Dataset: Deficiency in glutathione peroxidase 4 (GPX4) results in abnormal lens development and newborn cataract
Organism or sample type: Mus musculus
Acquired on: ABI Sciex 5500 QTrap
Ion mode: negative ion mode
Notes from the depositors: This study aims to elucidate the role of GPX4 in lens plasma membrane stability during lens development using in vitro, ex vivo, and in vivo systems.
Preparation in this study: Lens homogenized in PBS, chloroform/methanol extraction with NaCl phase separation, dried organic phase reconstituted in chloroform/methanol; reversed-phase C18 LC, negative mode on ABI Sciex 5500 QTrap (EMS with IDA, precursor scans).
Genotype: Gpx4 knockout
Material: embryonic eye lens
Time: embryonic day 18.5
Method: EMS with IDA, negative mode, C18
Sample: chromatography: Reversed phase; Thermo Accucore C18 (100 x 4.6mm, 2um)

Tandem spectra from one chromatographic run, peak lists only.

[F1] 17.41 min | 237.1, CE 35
picco 124.2: 165
picco 132.2: 500
picco 134.2: 524
picco 135.3: 219
picco 136.3: 591
picco 137.1: 213
picco 138.1: 165
picco 148.3: 128
picco 152.3: 463
picco 160.6: 97
picco 169.1: 91
picco 172.5: 97
picco 176.4: 213
picco 192.3: 207
picco 208.6: 323
picco 216.4: 999
picco 217.6: 146
picco 218.4: 298

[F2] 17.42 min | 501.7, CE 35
picco 304.1: 94
picco 309.6: 101
picco 316.0: 201
picco 317.5: 176
picco 329.2: 245
picco 333.6: 157
picco 341.3: 119
picco 355.7: 189
picco 357.2: 157
picco 377.5: 119
picco 397.6: 151
picco 413.8: 113
picco 421.5: 195
picco 437.1: 358
picco 441.5: 245
picco 461.3: 107
picco 481.5: 157
picco 501.5: 999

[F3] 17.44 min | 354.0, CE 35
picco 134.3: 212
picco 180.3: 717
picco 185.4: 176
picco 189.2: 212
picco 209.4: 282
picco 221.2: 212
picco 227.3: 447
picco 228.8: 176
picco 229.5: 259
picco 239.4: 223
picco 249.2: 259
picco 275.0: 423
picco 307.5: 235
picco 313.5: 717
picco 315.4: 247
picco 333.4: 999
picco 335.4: 529
picco 338.4: 306

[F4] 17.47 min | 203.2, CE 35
picco 112.4: 68
picco 114.2: 125
picco 116.3: 335
picco 118.2: 80
picco 134.4: 153
picco 140.3: 216
picco 142.2: 51
picco 145.6: 51
picco 146.4: 216
picco 154.2: 341
picco 156.2: 97
picco 158.2: 460
picco 160.4: 358
picco 162.5: 205
picco 174.4: 108
picco 182.3: 999
picco 183.2: 114
picco 184.4: 789

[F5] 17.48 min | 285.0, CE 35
picco 136.5: 151
picco 154.3: 286
picco 160.3: 227
picco 172.4: 126
picco 174.5: 126
picco 176.3: 327
picco 178.5: 160
picco 180.4: 395
picco 192.4: 126
picco 198.2: 227
picco 204.5: 462
picco 216.3: 529
picco 220.3: 126
picco 224.1: 134
picco 238.0: 428
picco 244.4: 907
picco 256.6: 151
picco 264.4: 999

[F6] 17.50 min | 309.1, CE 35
picco 128.4: 118
picco 134.1: 269
picco 135.2: 651
picco 136.2: 146
picco 152.5: 107
picco 180.5: 180
picco 194.6: 427
picco 204.4: 999
picco 205.5: 101
picco 220.1: 135
picco 224.4: 275
picco 242.5: 101
picco 244.4: 101
picco 248.3: 101
picco 248.9: 84
picco 264.6: 118
picco 288.3: 427
picco 290.4: 163

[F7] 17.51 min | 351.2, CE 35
picco 112.5: 194
picco 178.6: 223
picco 202.1: 103
picco 206.4: 188
picco 222.4: 120
picco 226.3: 411
picco 238.5: 91
picco 246.5: 320
picco 248.5: 171
picco 266.5: 274
picco 270.6: 103
picco 282.5: 120
picco 290.3: 160
picco 302.4: 211
picco 310.4: 799
picco 330.4: 999
picco 332.8: 251
picco 351.5: 268

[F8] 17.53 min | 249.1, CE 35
picco 116.0: 115
picco 144.3: 307
picco 150.1: 576
picco 182.5: 691
picco 184.6: 500
picco 188.3: 999
picco 200.2: 768
picco 202.3: 192
picco 204.4: 538
picco 208.3: 807
picco 228.3: 768
picco 229.0: 154

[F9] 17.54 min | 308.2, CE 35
picco 134.2: 999
picco 135.1: 40
picco 173.7: 12
picco 197.5: 29
picco 215.4: 15
picco 243.5: 19
picco 247.3: 33
picco 267.5: 65
picco 279.5: 102
picco 287.2: 44
picco 289.4: 104
picco 308.3: 105

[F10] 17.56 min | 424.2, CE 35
picco 106.3: 238
picco 110.6: 238
picco 118.2: 404
picco 172.4: 333
picco 208.2: 523
picco 210.5: 999
picco 231.5: 285
picco 250.4: 999
picco 279.8: 238
picco 299.0: 285
picco 300.0: 285
picco 319.6: 523
picco 323.5: 571
picco 335.3: 238
picco 363.4: 404
picco 379.6: 357
picco 403.3: 713
picco 405.6: 476

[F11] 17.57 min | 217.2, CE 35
picco 108.3: 292
picco 110.4: 645
picco 114.5: 215
picco 128.1: 476
picco 132.5: 476
picco 144.2: 246
picco 148.2: 722
picco 152.3: 415
picco 156.5: 430
picco 158.6: 323
picco 166.5: 246
picco 170.4: 246
picco 174.1: 154
picco 176.4: 876
picco 188.3: 599
picco 189.3: 277
picco 196.3: 999
picco 198.6: 660

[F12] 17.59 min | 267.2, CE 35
picco 136.2: 493
picco 142.3: 173
picco 158.5: 296
picco 162.3: 308
picco 164.2: 197
picco 170.3: 222
picco 178.5: 382
picco 180.3: 185
picco 182.2: 999
picco 198.5: 715
picco 202.3: 222
picco 206.4: 555
picco 216.3: 160
picco 224.5: 111
picco 226.5: 765
picco 228.4: 173
picco 238.3: 222
picco 246.5: 530

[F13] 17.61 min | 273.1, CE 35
picco 136.1: 128
picco 142.2: 319
picco 148.5: 170
picco 154.2: 287
picco 164.5: 149
picco 168.3: 415
picco 170.3: 425
picco 170.8: 298
picco 178.6: 128
picco 200.3: 223
picco 204.5: 298
picco 206.5: 149
picco 208.2: 468
picco 212.3: 532
picco 226.4: 383
picco 228.3: 659
picco 232.3: 213
picco 252.4: 999

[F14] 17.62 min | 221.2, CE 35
picco 112.2: 91
picco 128.4: 76
picco 132.1: 236
picco 133.2: 114
picco 136.4: 84
picco 148.1: 358
picco 154.4: 999
picco 156.7: 419
picco 160.3: 282
picco 172.4: 435
picco 174.3: 252
picco 176.4: 397
picco 180.4: 419
picco 192.4: 259
picco 192.9: 244
picco 200.3: 168
picco 205.7: 76
picco 221.3: 183

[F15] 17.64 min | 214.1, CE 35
picco 155.4: 999
picco 198.0: 22

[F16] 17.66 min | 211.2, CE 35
picco 116.3: 109
picco 122.3: 25
picco 136.4: 50
picco 138.3: 50
picco 140.5: 151
picco 142.3: 159
picco 144.3: 76
picco 146.2: 134
picco 154.9: 151
picco 155.3: 67
picco 166.4: 999
picco 170.3: 512
picco 172.5: 84
picco 173.1: 25
picco 182.8: 76
picco 190.4: 260
picco 211.4: 185

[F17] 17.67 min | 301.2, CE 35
picco 112.2: 281
picco 156.4: 234
picco 157.1: 328
picco 164.6: 453
picco 170.3: 437
picco 176.2: 796
picco 192.4: 250
picco 196.3: 702
picco 198.3: 593
picco 212.3: 421
picco 214.6: 281
picco 216.5: 359
picco 220.2: 234
picco 232.6: 874
picco 240.3: 281
picco 260.4: 999
picco 261.7: 718
picco 280.4: 827

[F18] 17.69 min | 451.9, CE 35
picco 171.3: 396
picco 173.5: 207
picco 214.2: 189
picco 230.6: 241
picco 265.4: 172
picco 267.3: 172
picco 299.2: 310
picco 307.4: 999
picco 329.5: 448
picco 331.2: 637
picco 345.4: 241
picco 347.4: 258
picco 351.4: 207
picco 352.4: 465
picco 391.4: 810
picco 405.7: 310
picco 411.4: 327
picco 431.3: 706

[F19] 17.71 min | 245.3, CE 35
picco 140.4: 174
picco 142.8: 94
picco 152.4: 285
picco 156.4: 152
picco 160.5: 98
picco 178.3: 178
picco 180.3: 544
picco 180.9: 165
picco 184.4: 232
picco 188.5: 134
picco 196.1: 147
picco 198.3: 147
picco 199.5: 80
picco 200.3: 218
picco 204.3: 999
picco 216.5: 299
picco 224.3: 561
picco 245.3: 192

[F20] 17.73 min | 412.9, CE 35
picco 194.4: 149
picco 228.2: 154
picco 248.4: 226
picco 268.6: 231
picco 304.4: 235
picco 306.3: 299
picco 308.6: 405
picco 310.5: 179
picco 312.4: 508
picco 324.3: 158
picco 328.5: 286
picco 332.3: 478
picco 344.6: 192
picco 352.4: 999
picco 366.7: 158
picco 372.4: 619
picco 392.4: 978
picco 394.3: 414

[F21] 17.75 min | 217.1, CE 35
picco 108.2: 295
picco 112.1: 704
picco 126.4: 159
picco 127.9: 79
picco 128.4: 216
picco 132.5: 375
picco 140.1: 159
picco 146.3: 273
picco 148.4: 329
picco 152.2: 886
picco 156.4: 329
picco 166.0: 204
picco 170.2: 318
picco 172.1: 91
picco 176.5: 999
picco 189.2: 420
picco 196.4: 954
picco 198.4: 432

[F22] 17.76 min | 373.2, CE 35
picco 116.3: 66
picco 179.3: 93
picco 200.5: 82
picco 210.3: 77
picco 220.4: 143
picco 228.4: 527
picco 242.1: 132
picco 248.2: 505
picco 268.6: 269
picco 292.3: 99
picco 304.2: 187
picco 312.4: 532
picco 316.4: 88
picco 324.3: 137
picco 332.3: 335
picco 334.3: 236
picco 352.5: 730
picco 354.3: 999

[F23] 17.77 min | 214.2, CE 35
picco 130.5: 119
picco 155.4: 999
picco 156.2: 317
picco 157.2: 54

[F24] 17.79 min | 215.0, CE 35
picco 136.1: 133
picco 155.3: 892
picco 156.3: 999
picco 157.2: 439
picco 194.4: 559

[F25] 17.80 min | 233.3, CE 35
picco 110.3: 46
picco 131.9: 17
picco 134.1: 62
picco 144.2: 66
picco 164.1: 25
picco 168.8: 66
picco 186.3: 108
picco 188.4: 66
picco 192.2: 75
picco 196.3: 91
picco 212.1: 58
picco 212.7: 46
picco 214.3: 999
picco 215.0: 108
picco 215.5: 166
picco 233.3: 460

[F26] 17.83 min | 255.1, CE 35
picco 104.4: 97
picco 134.5: 151
picco 142.1: 92
picco 152.4: 308
picco 155.2: 54
picco 157.3: 135
picco 157.8: 135
picco 166.3: 146
picco 170.4: 999
picco 172.4: 81
picco 190.2: 130
picco 194.5: 119
picco 208.3: 49
picco 210.3: 81
picco 214.4: 329
picco 226.1: 70
picco 234.3: 151
picco 234.9: 135

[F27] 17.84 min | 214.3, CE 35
picco 155.4: 999
picco 156.3: 320
picco 214.6: 400

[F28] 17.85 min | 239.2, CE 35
picco 122.2: 271
picco 130.4: 243
picco 134.3: 314
picco 136.4: 128
picco 142.1: 200
picco 148.3: 257
picco 150.2: 328
picco 154.5: 514
picco 157.9: 86
picco 170.9: 257
picco 174.3: 757
picco 178.1: 171
picco 178.6: 243
picco 190.5: 343
picco 194.4: 671
picco 198.4: 999
picco 218.5: 585
picco 222.0: 143

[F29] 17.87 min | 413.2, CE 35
picco 230.2: 159
picco 260.4: 181
picco 292.3: 239
picco 298.4: 471
picco 304.5: 304
picco 306.5: 268
picco 308.6: 333
picco 312.2: 275
picco 316.3: 521
picco 328.4: 275
picco 332.4: 261
picco 344.5: 239
picco 348.6: 232
picco 352.4: 398
picco 366.7: 391
picco 372.4: 912
picco 392.5: 999
picco 394.3: 427

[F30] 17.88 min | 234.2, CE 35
picco 112.0: 18
picco 132.2: 183
picco 134.2: 999
picco 136.1: 468
picco 136.8: 144
picco 139.4: 14
picco 183.5: 18
picco 215.3: 306
picco 216.2: 28
picco 234.2: 749

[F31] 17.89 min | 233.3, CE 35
picco 134.2: 39
picco 142.1: 44
picco 148.4: 104
picco 164.3: 114
picco 168.6: 67
picco 186.4: 225
picco 188.4: 84
picco 192.2: 91
picco 196.3: 62
picco 204.2: 17
picco 212.1: 22
picco 214.3: 999
picco 233.4: 148

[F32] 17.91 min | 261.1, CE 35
picco 118.3: 31
picco 152.4: 33
picco 154.2: 24
picco 154.9: 101
picco 156.3: 47
picco 157.5: 78
picco 173.6: 21
picco 192.4: 78
picco 196.3: 57
picco 212.5: 30
picco 213.5: 45
picco 214.5: 999
picco 216.2: 31
picco 220.1: 14
picco 220.7: 17
picco 240.5: 134

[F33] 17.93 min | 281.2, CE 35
picco 132.3: 162
picco 152.4: 152
picco 156.5: 456
picco 176.3: 352
picco 177.0: 95
picco 190.7: 456
picco 192.4: 238
picco 196.4: 628
picco 200.3: 209
picco 204.4: 190
picco 216.4: 713
picco 220.2: 124
picco 220.7: 133
picco 232.3: 352
picco 234.4: 304
picco 240.5: 999
picco 241.1: 114
picco 260.4: 770

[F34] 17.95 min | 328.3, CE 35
picco 112.3: 999
picco 126.3: 22
picco 132.4: 17
picco 134.5: 26
picco 154.6: 91
picco 172.3: 22
picco 213.7: 22
picco 219.5: 17
picco 224.2: 39
picco 232.4: 39
picco 236.6: 30
picco 267.4: 43
picco 274.4: 35
picco 287.3: 35
picco 300.1: 39
picco 307.3: 295
picco 308.5: 78
picco 328.4: 756

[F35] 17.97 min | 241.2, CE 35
picco 116.4: 487
picco 130.2: 102
picco 132.3: 700
picco 136.2: 111
picco 150.2: 299
picco 152.2: 196
picco 154.4: 290
picco 158.3: 205
picco 172.4: 137
picco 176.3: 376
picco 178.4: 162
picco 194.2: 316
picco 196.5: 359
picco 200.4: 171
picco 220.2: 999
picco 221.2: 154
picco 222.5: 179
picco 225.4: 154

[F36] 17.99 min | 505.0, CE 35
picco 300.4: 150
picco 312.4: 138
picco 318.1: 165
picco 320.3: 262
picco 340.4: 999
picco 350.3: 117
picco 354.3: 160
picco 358.4: 160
picco 360.3: 523
picco 361.4: 165
picco 378.5: 144
picco 380.5: 376
picco 404.3: 123
picco 420.5: 117
picco 424.3: 156
picco 444.5: 205
picco 464.5: 193
picco 484.5: 505

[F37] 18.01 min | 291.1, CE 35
picco 116.4: 68
picco 142.3: 62
picco 156.5: 56
picco 162.3: 62
picco 166.3: 317
picco 180.4: 99
picco 182.9: 62
picco 186.3: 999
picco 192.1: 81
picco 204.2: 106
picco 206.5: 99
picco 218.2: 87
picco 230.5: 372
picco 234.3: 174
picco 242.3: 56
picco 250.4: 217
picco 270.4: 596
picco 272.4: 62
